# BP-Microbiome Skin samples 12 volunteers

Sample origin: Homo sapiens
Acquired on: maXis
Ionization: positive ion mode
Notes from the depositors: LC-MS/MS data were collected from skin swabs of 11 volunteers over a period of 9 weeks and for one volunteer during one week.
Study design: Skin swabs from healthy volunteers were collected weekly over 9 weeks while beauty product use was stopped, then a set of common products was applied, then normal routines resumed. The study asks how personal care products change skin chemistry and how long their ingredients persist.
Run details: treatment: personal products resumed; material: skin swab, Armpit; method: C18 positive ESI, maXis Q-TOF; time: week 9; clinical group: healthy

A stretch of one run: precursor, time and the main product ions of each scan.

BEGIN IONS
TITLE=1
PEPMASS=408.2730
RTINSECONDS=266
408.2789 100
149.0943 25
350.9746 24
398.1262 24
201.1646 23
171.1157 21
95.0485 20
159.0769 20
110.0981 20
373.2490 20
196.0231 19
176.1106 18
177.0907 18
247.1547 18
253.0998 18
233.1152 17
261.1323 17
349.2041 17
93.8758 16
119.0894 14
313.2201 14
321.2501 13
327.2495 13
405.3459 11
347.2010 8
END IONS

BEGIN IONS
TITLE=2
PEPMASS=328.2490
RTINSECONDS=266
312.2428 100
274.1957 95
269.0553 89
291.1912 89
125.0899 78
173.1108 78
85.0267 76
267.9381 76
207.1424 68
295.2302 68
244.1264 63
269.1862 63
305.1874 63
292.2184 59
253.1504 51
267.2649 41
153.0869 35
117.1170 32
253.1852 27
117.1471 22
END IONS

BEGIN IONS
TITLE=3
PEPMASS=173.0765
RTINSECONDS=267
173.0765 100
150.0765 85
163.0707 70
153.0844 60
155.1030 40
115.9625 35
END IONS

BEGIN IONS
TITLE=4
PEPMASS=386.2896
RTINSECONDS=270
386.2918 100
329.0754 28
196.8841 27
95.0854 26
85.0313 25
166.1312 25
144.1026 23
149.0531 23
179.1895 22
151.0719 22
384.2809 20
192.8824 20
273.1830 20
371.3391 20
307.1633 19
272.1982 17
311.1900 17
99.0782 17
195.0641 17
296.0780 17
157.0501 16
167.0703 16
311.2285 15
313.1956 15
161.1320 15
175.0728 14
174.1534 13
368.2427 13
END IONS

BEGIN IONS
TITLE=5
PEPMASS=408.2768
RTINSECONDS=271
158.0507 100
371.0863 98
381.0824 90
371.3276 79
149.0919 72
390.8497 69
391.2113 67
279.0893 66
392.3327 61
351.2169 59
320.8300 57
349.2080 56
307.0866 54
353.1270 52
349.2675 41
135.1309 31
293.1812 31
215.1755 23
349.0483 16
161.0538 10
END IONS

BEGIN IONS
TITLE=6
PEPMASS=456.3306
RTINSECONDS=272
456.3343 100
291.0981 48
217.2039 46
454.3072 46
341.2227 44
313.2025 42
401.2101 41
450.6845 40
180.1300 38
271.1136 38
369.0555 36
203.1761 34
303.0970 32
441.2726 32
297.0981 28
349.1559 27
142.0766 26
380.2406 26
280.8887 22
395.1608 21
117.0632 20
134.0009 12
266.2552 11
437.2354 9
180.1727 4
450.7352 4
END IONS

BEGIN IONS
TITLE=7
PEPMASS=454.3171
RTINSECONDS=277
454.3144 100
135.0847 12
99.1008 11
251.1980 11
145.0468 10
99.0810 10
193.0675 10
403.2756 10
111.0828 10
331.2138 9
341.2228 9
85.0341 9
131.0876 9
452.2434 8
159.9659 8
140.0909 8
168.9617 8
227.1655 8
238.1043 8
396.0388 8
133.0959 7
140.0620 7
388.1858 7
215.1727 7
263.1316 7
412.9457 7
424.1826 7
119.0895 7
END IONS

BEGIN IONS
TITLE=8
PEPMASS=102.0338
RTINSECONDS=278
88.0223 100
97.0318 38
79.0199 25
84.9592 20
END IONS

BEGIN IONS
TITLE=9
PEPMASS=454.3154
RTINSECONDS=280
454.3136 100
91.0545 42
323.1381 41
247.1987 37
434.0410 34
360.2529 33
444.7500 33
205.1959 29
324.8592 28
337.1044 28
151.1086 27
373.2341 27
223.1328 24
315.0278 24
434.8987 24
233.1853 23
250.9384 23
407.9198 22
324.2484 21
284.8912 19
250.1643 18
436.2305 18
321.1614 17
437.4520 16
149.0945 15
283.0119 15
399.2181 14
393.0184 14
END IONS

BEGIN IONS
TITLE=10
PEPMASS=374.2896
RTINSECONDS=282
374.2898 100
145.0540 19
204.9455 16
175.0335 15
229.1444 14
97.0632 13
177.1650 12
338.2332 12
126.0613 12
312.1237 11
372.2670 11
297.2115 11
289.1482 11
85.0287 10
112.0719 10
202.1066 10
319.1909 10
369.2355 8
187.1366 8
309.2051 8
342.7413 4
186.0395 3
323.6529 2
END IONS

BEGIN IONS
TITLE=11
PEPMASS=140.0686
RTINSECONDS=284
140.0676 100
84.9598 48
104.9677 34
82.0418 33
102.9934 33
102.9671 7
75.0044 3
END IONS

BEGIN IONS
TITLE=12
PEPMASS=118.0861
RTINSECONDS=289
118.0857 100
113.9655 16
END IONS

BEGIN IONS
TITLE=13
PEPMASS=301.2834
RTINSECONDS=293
240.2319 100
301.2789 78
184.1732 38
241.2272 35
193.1641 34
219.8016 30
256.1706 29
283.1729 28
299.2367 28
257.0303 26
245.0654 25
240.0499 24
260.9236 24
174.0223 22
242.7834 21
195.0974 19
284.1834 19
191.0646 18
END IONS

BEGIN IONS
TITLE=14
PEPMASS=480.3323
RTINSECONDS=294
480.3324 100
145.0989 18
259.2022 13
99.0840 10
461.1862 9
100.0908 9
119.0917 9
117.0686 8
157.0950 8
386.2301 8
355.1547 8
91.0526 8
86.0251 7
161.1347 7
395.9243 7
175.1439 7
421.2441 7
459.4077 7
427.1357 7
213.1219 7
120.0852 6
266.1906 6
363.0542 6
145.0420 6
144.0995 6
146.0997 6
171.1393 6
239.1638 6
END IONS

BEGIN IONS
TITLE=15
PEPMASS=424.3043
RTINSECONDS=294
424.2987 100
149.0938 54
175.1492 50
189.1023 49
167.0319 48
132.9859 47
139.0740 47
107.0842 41
165.0853 41
385.8590 41
370.8989 40
147.1155 39
389.2402 38
409.2297 38
382.0806 34
245.1931 34
407.0931 31
381.1408 25
311.0394 22
388.2329 21
289.1954 13
END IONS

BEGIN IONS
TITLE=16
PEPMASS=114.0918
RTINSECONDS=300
114.0912 100
90.3975 16
END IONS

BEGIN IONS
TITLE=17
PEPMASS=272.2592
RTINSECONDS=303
254.2532 100
224.2400 45
236.2585 39
104.0695 35
228.0685 34
255.2491 32
263.1250 30
213.9645 29
237.2434 29
183.1727 26
93.0668 24
247.0864 23
240.0256 22
97.0985 22
107.0822 13
256.7248 13
214.0343 11
254.2813 10
237.1760 9
END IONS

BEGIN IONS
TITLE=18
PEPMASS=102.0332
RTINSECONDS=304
100.0342 100
89.9652 94
88.0234 89
97.0319 80
84.9573 73
END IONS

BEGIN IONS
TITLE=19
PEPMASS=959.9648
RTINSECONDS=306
959.9688 100
140.0699 51
686.9511 41
267.0934 38
356.2801 36
263.0671 36
342.9810 34
746.4094 34
760.9259 34
955.6097 34
251.1403 33
385.2078 33
513.1447 33
397.1639 32
548.9587 31
623.1979 31
739.1333 31
519.1558 31
633.9182 29
279.0168 28
453.1832 28
542.7074 27
809.7374 27
406.8972 26
533.7420 25
718.6642 25
379.1259 24
866.0640 24
END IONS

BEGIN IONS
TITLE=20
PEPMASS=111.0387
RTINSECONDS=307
88.0224 100
87.0034 48
91.0300 43
105.0188 41
74.9012 12
END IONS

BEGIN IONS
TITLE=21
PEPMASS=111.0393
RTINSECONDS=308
99.5130 100
99.5308 60
109.0413 51
98.5121 37
107.5209 37
79.0165 36
102.3991 28
109.2406 13
90.5299 9
75.3078 4
END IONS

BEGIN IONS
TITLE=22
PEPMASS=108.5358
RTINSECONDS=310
98.5124 100
86.9996 36
86.0030 25
88.3977 25
100.3476 13
END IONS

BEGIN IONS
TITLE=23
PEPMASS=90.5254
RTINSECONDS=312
88.0248 100
END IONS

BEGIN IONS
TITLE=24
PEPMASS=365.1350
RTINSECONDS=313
365.1306 100
290.8917 64
343.2126 57
348.2543 56
292.1577 55
125.0656 53
342.8915 53
323.9355 49
346.1947 45
125.0945 43
363.1907 40
361.2158 37
363.2627 35
349.2009 33
326.8796 31
213.1393 17
END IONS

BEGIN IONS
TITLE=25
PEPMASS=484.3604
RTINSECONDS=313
484.3607 100
289.1820 25
161.1314 25
446.2859 24
91.0507 23
422.2895 22
257.1773 21
443.2883 21
427.0292 20
85.0269 20
149.0921 20
140.1075 20
368.7926 20
145.0529 19
281.2524 19
439.1669 18
419.1336 18
462.0962 18
327.1853 17
425.3015 17
429.0280 17
149.1285 16
182.0832 16
182.1663 16
459.2844 14
291.1902 13
253.1445 12
323.1883 12
END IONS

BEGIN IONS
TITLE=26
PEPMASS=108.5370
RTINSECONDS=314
98.5139 100
87.0051 58
101.3497 19
END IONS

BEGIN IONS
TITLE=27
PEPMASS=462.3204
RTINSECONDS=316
403.2502 100
283.2762 87
175.0966 79
206.9252 75
185.1268 74
271.8180 74
386.2964 74
426.2693 71
407.2816 68
460.3071 65
343.2566 64
288.1247 62
349.9776 62
405.1181 58
303.1941 57
135.0779 56
385.2422 55
460.3370 55
341.2376 52
445.2741 52
319.2369 45
221.0502 43
403.2633 38
401.0910 30
404.4902 17
402.7729 13
END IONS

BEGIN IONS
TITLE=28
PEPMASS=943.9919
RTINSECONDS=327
943.9931 100
602.7531 26
386.1443 22
492.8638 17
862.7375 17
834.0480 16
672.1196 16
940.1001 16
191.0648 15
398.7894 15
852.1375 15
268.8699 15
532.9977 15
897.8052 15
762.4503 15
764.9388 15
873.9612 15
940.4415 15
370.2714 14
176.9455 14
613.3559 14
400.1602 13
568.2963 13
597.0613 13
276.8623 12
868.4574 12
876.3076 12
461.3016 12
END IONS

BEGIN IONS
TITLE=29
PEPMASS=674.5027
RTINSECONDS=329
674.5090 100
233.1798 44
186.1290 36
302.1567 35
190.1289 34
657.4404 33
350.8969 32
456.8379 32
117.0892 32
176.1320 32
175.1440 31
653.0642 31
425.3178 30
226.9530 30
386.0818 30
582.4437 30
349.2715 29
615.0359 29
324.9059 28
439.0335 27
522.9851 27
390.8225 26
448.0093 26
452.0324 26
543.0588 26
218.1251 26
567.1453 26
333.1633 25
END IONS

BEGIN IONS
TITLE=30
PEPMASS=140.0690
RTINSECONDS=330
140.0667 100
84.9700 55
120.9799 25
111.0597 4
END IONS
